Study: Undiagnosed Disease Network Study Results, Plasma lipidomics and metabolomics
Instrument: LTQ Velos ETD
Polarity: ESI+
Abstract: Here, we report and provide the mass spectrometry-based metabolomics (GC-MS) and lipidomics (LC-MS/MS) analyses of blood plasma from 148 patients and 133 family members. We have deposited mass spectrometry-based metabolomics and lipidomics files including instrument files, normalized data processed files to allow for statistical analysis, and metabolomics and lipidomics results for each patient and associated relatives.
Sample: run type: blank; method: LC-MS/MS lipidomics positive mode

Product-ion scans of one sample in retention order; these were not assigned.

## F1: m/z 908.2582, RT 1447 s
359.0290	72
357.0683	59
356.0717	51
355.0707	100
341.0183	76
299.0621	45
281.0515	56
225.0436	50
221.0847	93
149.0451	72

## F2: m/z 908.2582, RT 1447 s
891.2757	14
431.0826	95
430.1213	62
429.0898	100
357.0634	38
356.0526	30
355.0909	62
343.0190	10
341.0326	22
281.0589	13

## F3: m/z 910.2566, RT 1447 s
361.0266	69
359.0305	51
357.0682	100
356.0710	58
355.0705	69
343.0164	74
341.0185	54
281.0511	49
221.0848	87
149.0452	81

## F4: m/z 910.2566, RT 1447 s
433.0574	36
432.0715	54
431.1007	100
430.1216	62
429.1036	46
358.0738	17
357.0562	50
356.0777	29
355.1225	32
343.0495	17

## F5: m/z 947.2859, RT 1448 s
929.9687	72
928.9352	86
911.0172	57
902.4216	100
829.6735	75
730.6581	45
544.5071	49
507.4996	56
329.1395	56
303.3259	46

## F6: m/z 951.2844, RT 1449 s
933.0318	100
921.9410	56
920.7706	46
917.8838	34
915.6340	40
863.0734	87
695.3916	30
671.8568	42
594.4520	32
459.6812	35

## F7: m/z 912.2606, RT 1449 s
434.1408	30
433.1424	83
432.1604	87
431.1618	100
430.1569	41
429.1904	26
359.1287	32
358.1272	36
357.1312	58
356.1355	30

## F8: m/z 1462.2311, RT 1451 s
1444.4976	39
1429.3518	38
1413.5895	68
1354.8619	43
1339.2714	100
1338.5664	42
1337.4021	39
1325.2123	85
1250.2535	40
1236.3729	51

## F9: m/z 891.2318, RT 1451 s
805.6502	72
802.9473	100
663.8379	78
515.3741	77
340.3040	69
303.7382	70
256.2050	74
170.8720	72
154.9478	83
103.0225	69

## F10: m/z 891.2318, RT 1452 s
876.9113	30
874.7863	31
873.7615	100
872.8834	99
856.5297	37
855.4766	40
831.5867	74
830.9147	32
802.9497	77
669.0153	50

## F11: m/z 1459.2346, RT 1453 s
1443.3174	31
1427.7727	19
1425.2048	15
1411.9259	15
1411.1276	100
1337.3716	23
1323.3220	77
1249.3951	13
1235.3855	14
1234.2211	24

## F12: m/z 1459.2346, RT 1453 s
1426.3158	14
1425.6073	13
1424.2683	12
1410.1036	82
1352.0765	54
1351.0433	9
1336.2085	100
1335.5375	36
1322.1088	58
1248.0776	23

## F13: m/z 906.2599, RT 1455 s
429.0892	32
359.0289	69
355.0706	100
341.0183	70
299.0622	37
285.0099	30
281.0514	45
225.0433	37
221.0847	66
149.0451	44

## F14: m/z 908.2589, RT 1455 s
359.0290	71
357.0688	52
356.0711	47
355.0708	100
341.0181	74
299.0619	53
281.0517	50
225.0432	45
221.0848	90
149.0451	74

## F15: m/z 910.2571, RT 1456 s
893.4418	15
433.0903	33
432.1005	38
431.0867	100
430.1100	43
429.1175	42
358.1280	16
357.0699	39
356.0988	20
355.1563	20

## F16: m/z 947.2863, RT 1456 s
930.7335	100
928.8656	73
920.5601	34
911.7231	48
910.8869	79
903.0642	98
901.1200	34
887.3278	35
885.0066	34
446.4267	34

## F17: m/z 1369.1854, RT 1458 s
1352.2728	16
1351.3555	2
1337.2640	2
1336.1608	100
1335.0781	6
1262.1631	2
1248.1890	11
1247.2576	2
1174.2532	1
1160.1934	1

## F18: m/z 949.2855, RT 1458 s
934.8400	42
933.0035	87
931.8707	69
930.9613	100
919.3240	52
913.8408	77
889.6706	98
755.8513	39
732.3382	51
644.4556	48

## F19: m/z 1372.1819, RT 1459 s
1355.1455	21
1353.7466	1
1339.9453	3
1339.1965	100
1338.4625	33
1265.3051	2
1251.2236	12
1250.2010	4
1249.2933	2
1177.1328	2

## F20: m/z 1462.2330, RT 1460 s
1427.4528	55
1426.6552	40
1413.2230	86
1412.2115	24
1339.3107	90
1337.8616	26
1325.3202	100
1324.4366	27
1251.0780	42
1237.1923	41

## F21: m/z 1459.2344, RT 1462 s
1427.2323	41
1425.6141	35
1424.9559	58
1411.3776	72
1353.9037	24
1337.4155	100
1323.3248	86
1249.2900	49
1235.3737	20
1234.2257	22

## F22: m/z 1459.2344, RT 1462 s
1442.2307	14
1426.3729	15
1424.1521	40
1410.1453	66
1352.2085	36
1336.2871	100
1335.5900	33
1322.2080	50
1248.2283	21
1234.1985	12

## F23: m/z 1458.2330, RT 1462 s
1441.0724	7
1425.3441	10
1423.2302	30
1409.1869	45
1351.2683	29
1335.2202	100
1334.1421	7
1321.1752	46
1247.2061	19
1233.1477	16

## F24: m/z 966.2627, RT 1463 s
415.0377	47
359.0293	84
355.0710	92
341.0187	90
299.0624	88
285.0103	35
281.0517	100
225.0436	54
221.0850	83
149.0453	72

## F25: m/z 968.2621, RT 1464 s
359.0291	74
356.0711	38
355.0709	75
341.0184	80
299.0624	92
281.0517	100
239.0951	38
225.0435	64
221.0849	90
149.0451	98

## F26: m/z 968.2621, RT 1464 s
505.1098	67
504.1375	63
503.1148	75
431.0794	75
430.0701	66
429.0862	100
356.0960	28
355.0809	62
340.9746	34
281.0483	73

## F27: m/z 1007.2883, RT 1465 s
989.7959	93
988.9799	100
971.9750	17
971.1731	16
965.5718	16
961.7287	19
947.5816	35
946.7696	27
922.5499	27
877.4779	16

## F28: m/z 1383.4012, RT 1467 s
1349.3715	54
1335.5931	53
1334.8011	100
1096.8119	20
503.1340	37
431.1309	22
430.3168	22
429.2116	23
357.0670	26
355.1023	36

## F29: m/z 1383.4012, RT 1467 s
1348.2174	37
1334.3335	100
1333.1235	30
1295.3506	39
1095.2228	20
503.1835	62
430.1928	54
429.2252	65
356.1505	28
355.1389	61

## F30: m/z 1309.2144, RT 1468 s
1293.1201	21
1277.9633	3
1277.1832	100
1275.7731	3
1203.5043	1
1189.1443	19
1187.9265	2
1115.1246	3
1114.1066	1
1101.1840	4

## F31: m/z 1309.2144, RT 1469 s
1292.2152	19
1291.4657	5
1276.9348	1
1276.1013	100
1274.7705	2
1202.3000	2
1188.1062	21
1187.2035	4
1114.1517	3
1099.9252	3

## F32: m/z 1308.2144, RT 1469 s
1291.2086	27
1290.1498	2
1275.9945	1
1275.2695	100
1274.4397	18
1201.0773	2
1187.2338	22
1186.6071	5
1113.2681	4
1099.2767	4

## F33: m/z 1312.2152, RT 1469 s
1295.3342	19
1294.6781	7
1279.8843	3
1279.1805	100
1277.6572	2
1191.2152	19
1190.2354	5
1189.1479	2
1117.2686	3
1103.2310	2

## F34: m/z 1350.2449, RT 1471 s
1296.7980	45
1294.2098	76
1278.3143	55
1263.4062	50
1200.2142	61
1189.2021	100
1129.5504	46
1029.3621	64
958.7363	53
621.3765	46

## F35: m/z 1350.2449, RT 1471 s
1331.8833	34
1289.4679	23
1283.3281	26
1264.9594	22
1262.3701	73
1234.3142	24
1215.9612	24
1208.8835	33
1174.1735	100
891.1349	19

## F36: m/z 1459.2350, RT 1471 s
1425.2017	94
1411.2179	56
1372.1396	29
1337.1569	100
1336.1469	54
1323.2283	94
1249.2163	47
1248.1541	44
1234.8167	41
1101.1278	36

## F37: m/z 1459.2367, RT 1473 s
1442.2899	16
1426.2500	12
1424.1796	37
1410.1060	40
1352.1074	44
1336.1687	100
1335.5070	21
1322.1624	27
1248.1332	15
1234.1040	12

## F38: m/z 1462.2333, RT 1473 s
1427.2623	98
1416.9545	40
1413.3798	34
1412.7186	41
1339.2064	100
1338.3062	63
1324.9622	72
1251.3512	75
1250.4851	65
1236.2338	37

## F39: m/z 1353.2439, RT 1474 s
1337.1333	56
1335.2438	100
1265.8146	53
1265.1860	79
1070.8923	44
845.8126	45
429.0881	37
372.1123	41
371.1638	63
355.1563	84

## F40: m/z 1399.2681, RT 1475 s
1365.2402	17
1351.3794	50
1293.4341	82
1292.5499	21
1277.4869	100
1276.8367	87
1263.4034	35
1189.2975	36
1175.2500	18
1101.2699	15

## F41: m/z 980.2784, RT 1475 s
415.0376	46
359.0289	82
355.0706	99
341.0183	90
299.0622	87
285.0098	39
281.0515	100
225.0434	64
221.0848	100
149.0451	78

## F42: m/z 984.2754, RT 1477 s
361.0271	61
357.0683	74
355.0703	59
343.0157	60
299.0618	63
283.0482	54
281.0513	76
225.0433	74
221.0848	91
149.0453	100

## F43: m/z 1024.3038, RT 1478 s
1017.3772	59
1005.8285	60
997.9812	50
995.8516	53
988.6201	100
985.8795	50
963.8627	67
952.3439	70
810.0057	58
458.4887	58

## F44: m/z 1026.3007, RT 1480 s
1008.1129	29
563.2964	64
503.1434	51
429.1979	71
415.1569	42
354.9572	100
353.9332	27
341.1028	48
281.1467	56
266.9856	44

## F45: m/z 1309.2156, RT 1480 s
1293.3009	53
1292.6184	31
1277.7761	6
1277.0720	100
1222.0548	3
1203.3262	5
1189.2449	50
1188.2716	13
1115.2578	5
1101.0374	9

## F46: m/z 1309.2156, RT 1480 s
1292.3833	73
1291.7344	36
1276.3834	100
1275.7023	30
1221.1772	6
1202.3986	8
1188.3350	55
1187.5637	25
1114.2141	9
1100.2987	6

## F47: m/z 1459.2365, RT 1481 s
1425.4105	100
1410.8208	26
1372.2039	42
1353.8866	31
1344.6908	23
1337.3558	44
1336.5657	50
1323.1436	25
1161.3523	22
483.5481	26

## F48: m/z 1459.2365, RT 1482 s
1424.3857	46
1423.6887	19
1410.4221	20
1352.3805	22
1351.6794	12
1336.2454	100
1335.3241	25
1322.2778	18
1262.3796	23
1248.3212	14

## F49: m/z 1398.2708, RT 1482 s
1381.8784	7
1366.2932	10
1364.1748	28
1350.3115	30
1292.2461	32
1291.3939	11
1276.1243	100
1262.2704	25
1188.3190	16
1174.2711	12

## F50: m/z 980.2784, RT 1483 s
415.0370	44
359.0290	82
355.0706	91
341.0183	82
299.0622	74
281.0515	100
239.0953	34
225.0434	58
221.0846	87
149.0451	81

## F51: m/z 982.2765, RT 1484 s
965.1898	29
505.1558	78
504.1866	51
503.1627	73
431.1130	68
430.1539	56
429.1384	100
355.1289	39
299.0551	28
281.0636	62

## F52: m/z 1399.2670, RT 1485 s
1384.1504	8
1368.2542	8
1366.2217	19
1352.2085	25
1294.1577	34
1293.1790	9
1278.1831	100
1277.4114	35
1264.1251	13
1190.1682	14

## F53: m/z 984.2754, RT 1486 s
507.2354	32
506.1194	33
505.1296	68
504.1387	32
432.1063	35
431.1312	100
430.2146	49
429.0911	38
357.1161	44
281.0703	37

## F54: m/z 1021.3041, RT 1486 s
1003.9231	86
937.1905	48
928.7336	100
911.4438	66
905.2271	40
903.4218	46
884.8531	44
753.7247	42
630.3779	47
575.7745	39

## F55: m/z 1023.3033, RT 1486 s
1005.9707	30
963.6852	61
962.7958	100
954.8918	65
931.4578	30
893.6378	27
638.5353	40
601.6017	37
593.5406	27
569.3984	33

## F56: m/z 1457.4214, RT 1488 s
1441.3455	15
1440.6405	13
1425.1094	19
1423.1718	61
1409.2832	55
1351.4208	32
1335.1465	100
1321.1976	20
1247.2510	13
429.1136	21

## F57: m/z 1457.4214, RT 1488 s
1422.5043	24
1408.4203	100
1407.4463	36
1369.1931	13
1200.4917	15
504.2752	26
503.2376	37
430.1723	22
429.0797	40
355.1291	41

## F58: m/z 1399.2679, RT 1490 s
1365.3591	14
1351.0486	20
1293.2568	42
1292.2167	7
1277.1204	100
1275.8665	12
1263.2490	13
1189.1986	10
1188.5265	10
1175.1649	8

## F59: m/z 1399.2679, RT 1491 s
1364.3628	21
1350.3325	24
1349.3859	8
1292.3630	55
1291.6327	13
1276.4617	100
1275.6615	34
1262.3374	15
1188.3582	21
1114.3293	8

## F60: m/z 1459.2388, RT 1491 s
1442.2775	64
1441.2874	32
1434.9882	57
1424.8500	61
1400.8011	78
1392.9458	53
1371.8962	76
1337.1620	31
1273.8735	46
1099.5479	100

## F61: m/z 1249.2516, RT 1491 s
1233.3256	21
1232.6329	6
1217.2321	100
1215.8433	5
1201.5519	3
1143.3054	8
1129.2549	24
1128.4000	5
1055.3459	6
1041.2972	5

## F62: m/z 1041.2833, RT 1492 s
359.0298	48
356.0721	43
355.0708	100
341.0189	55
299.0623	76
285.0100	41
281.0516	87
225.0432	58
221.0850	96
149.0450	94

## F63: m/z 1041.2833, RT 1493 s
359.0289	48
356.0713	54
355.0708	100
341.0185	60
299.0622	80
285.0098	47
281.0515	94
225.0434	57
221.0847	90
149.0451	78

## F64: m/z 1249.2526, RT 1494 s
1232.2200	38
1231.0596	4
1216.3142	100
1215.6815	34
1161.1481	3
1142.2716	11
1128.2533	26
1127.4670	8
1054.2231	8
1040.1831	4

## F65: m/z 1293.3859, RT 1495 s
505.2170	29
446.1668	37
445.2079	60
429.1561	72
372.3273	42
371.2624	81
357.1182	36
355.0757	100
341.1010	42
280.9993	32

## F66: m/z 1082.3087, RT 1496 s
1066.0470	34
1065.2220	100
1039.9791	18
1038.9707	21
1023.8543	31
1023.2247	29
998.0289	18
995.8037	18
831.5912	27
827.8204	28

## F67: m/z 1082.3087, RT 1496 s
1073.3082	21
1065.9268	21
1065.0187	100
1064.2137	95
1037.8711	21
1023.8535	21
1021.7880	49
1020.0000	26
997.6483	33
994.1976	20

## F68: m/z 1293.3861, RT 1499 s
1275.5159	50
1205.1661	38
503.2506	32
445.2012	83
429.1260	93
372.2096	33
371.0749	100
356.1058	53
355.1106	95
340.9803	47

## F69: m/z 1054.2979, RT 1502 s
359.0291	52
356.0712	46
355.0706	100
341.0186	51
299.0622	67
285.0100	42
281.0515	82
225.0434	61
221.0848	89
149.0451	76

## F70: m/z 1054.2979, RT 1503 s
1038.3818	14
504.1447	33
503.1711	35
430.1197	29
429.1135	46
356.1234	52
355.0956	100
341.0691	16
282.0634	15
281.0513	36

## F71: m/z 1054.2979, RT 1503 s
415.0370	32
359.0287	48
355.0705	100
341.0180	56
299.0619	64
285.0097	38
281.0513	74
225.0434	56
221.0846	87
149.0450	69

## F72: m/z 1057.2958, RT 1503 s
357.0682	50
356.0712	61
355.0707	78
341.0180	41
299.0622	63
281.0515	81
239.0952	42
225.0433	64
221.0847	100
149.0451	92

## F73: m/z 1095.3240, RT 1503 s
1079.0686	31
1078.0134	100
1062.2827	19
1052.4380	31
1036.3727	18
886.4481	19
821.5339	25
783.9710	18
737.6918	20
441.2720	20

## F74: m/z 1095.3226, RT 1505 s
1090.6887	61
1077.9407	100
1054.6504	58
997.9952	69
920.2520	88
895.7073	80
817.3122	69
697.4489	68
693.6299	90
597.6091	62

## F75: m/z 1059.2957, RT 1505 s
357.0681	78
356.0708	59
355.0706	54
301.0591	46
299.0620	55
283.0486	52
281.0512	64
225.0432	60
221.0846	84
149.0450	100

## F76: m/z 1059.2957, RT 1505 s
1042.2013	36
506.1113	38
505.1293	47
432.1071	38
431.1326	55
358.0751	53
357.0833	100
356.0916	68
355.0729	70
283.0960	35

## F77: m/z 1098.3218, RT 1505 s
1087.7411	100
1085.8433	62
1080.8557	84
1037.4412	45
846.4117	59
753.9014	80
719.7542	77
664.4135	40
429.3472	90
311.3512	40

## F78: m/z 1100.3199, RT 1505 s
1081.6387	30
1071.0626	28
1040.0706	48
1015.5659	26
1013.3233	28
503.1583	32
429.2212	40
415.2338	27
355.1459	100
281.1099	42

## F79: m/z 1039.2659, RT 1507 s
1022.8225	74
1021.8246	100
981.4877	20
980.1848	67
965.6206	29
955.2549	25
952.1882	31
798.5809	28
429.1920	36
355.1989	56

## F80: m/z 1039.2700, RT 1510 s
1022.0389	72
1021.2166	100
1003.9715	22
1003.1178	21
980.9026	19
979.9564	29
979.1198	44
954.3395	22
951.1900	31
909.8737	19

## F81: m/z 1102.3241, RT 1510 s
359.0305	43
355.0712	70
341.0167	64
299.0616	52
285.0105	56
281.0508	79
239.0942	31
225.0432	100
221.0847	60
149.0449	80

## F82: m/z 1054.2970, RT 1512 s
359.0286	56
356.0703	49
355.0705	100
341.0183	65
299.0622	69
285.0086	39
281.0513	85
225.0434	60
221.0844	99
149.0450	75

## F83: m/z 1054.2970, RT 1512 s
359.0291	49
355.0705	100
341.0179	41
299.0620	62
285.0099	33
281.0511	73
239.0951	29
225.0429	52
221.0846	83
149.0450	56

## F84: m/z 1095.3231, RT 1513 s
1075.1180	87
1072.8762	59
1054.1338	74
1050.5321	87
1037.3340	69
1023.1362	61
889.5545	68
713.7297	56
678.5974	79
312.7510	100

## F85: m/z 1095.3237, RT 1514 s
1085.7294	53
1083.7810	30
1078.4342	100
1077.0698	34
1076.1042	40
1046.8661	32
1036.5651	47
1009.4525	41
996.8017	44
521.5182	29

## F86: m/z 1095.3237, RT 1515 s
1078.2096	63
1077.4897	100
1076.4133	83
1075.0309	98
1036.1819	35
1033.3926	89
907.9784	47
751.4672	33
735.7024	39
481.4837	41

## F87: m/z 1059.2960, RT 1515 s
506.1019	33
505.1237	40
432.1155	37
431.1281	49
430.0699	34
358.0755	54
357.0727	100
356.0754	70
355.1430	69
280.9846	36

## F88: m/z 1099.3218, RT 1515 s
1082.1490	70
1080.9172	100
1069.7627	34
1063.8539	26
1038.8698	66
1014.3667	26
1011.0244	89
937.0995	32
877.8402	31
787.1628	26

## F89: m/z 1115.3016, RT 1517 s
359.0291	65
356.0711	40
355.0707	93
341.0183	71
299.0623	73
285.0099	50
281.0515	82
225.0434	75
221.0848	100
149.0451	89

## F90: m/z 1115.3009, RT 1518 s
359.0294	71
356.0709	45
355.0707	100
341.0183	70
299.0622	64
285.0099	56
281.0517	86
225.0435	74
221.0848	90
149.0451	81

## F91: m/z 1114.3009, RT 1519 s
503.0278	25
429.0814	100
415.0809	5
359.0065	8
355.0651	80
340.9882	24
324.9485	7
299.0859	8
281.0053	24
266.9853	9

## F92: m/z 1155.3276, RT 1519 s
1142.7809	33
1138.3170	100
1098.4132	36
1097.1581	44
1096.0687	49
1093.9668	43
1079.0289	40
1068.3101	36
964.0341	47
732.5647	40

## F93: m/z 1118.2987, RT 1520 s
505.1111	28
432.0526	43
431.0669	100
430.0562	66
429.1500	76
357.0764	80
356.0935	51
355.0619	78
341.0005	31
281.0211	27

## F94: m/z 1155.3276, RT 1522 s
1138.0713	35
1137.2522	100
1128.2479	28
1119.9551	22
1095.7449	35
1094.7856	26
1081.4503	16
1067.2161	17
1020.6097	15
981.0867	15

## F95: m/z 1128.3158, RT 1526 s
359.0291	59
356.0712	38
355.0709	89
341.0186	61
299.0624	57
285.0100	43
281.0517	76
225.0435	65
221.0848	100
149.0452	73

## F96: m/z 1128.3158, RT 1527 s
359.0290	59
355.0706	100
341.0181	69
299.0620	59
285.0098	41
281.0513	73
239.0950	28
225.0432	60
221.0846	81
149.0450	63

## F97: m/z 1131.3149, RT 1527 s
359.0288	55
356.0710	54
355.0706	79
341.0180	63
299.0622	71
285.0098	46
281.0514	80
225.0434	79
221.0847	100
149.0451	98

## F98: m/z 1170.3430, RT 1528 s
1131.8497	56
1119.9226	100
1086.9557	56
1071.9313	83
1056.4078	76
1055.6187	46
952.6843	82
886.3464	80
824.3301	64
781.6279	62

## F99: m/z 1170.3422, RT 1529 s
1153.4358	74
1138.6235	25
1134.3237	100
1112.7230	44
1040.3911	49

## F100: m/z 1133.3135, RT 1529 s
357.0682	63
356.0710	49
355.0706	51
341.0178	44
299.0624	53
283.0484	45
281.0515	60
225.0432	64
221.0847	82
149.0451	100
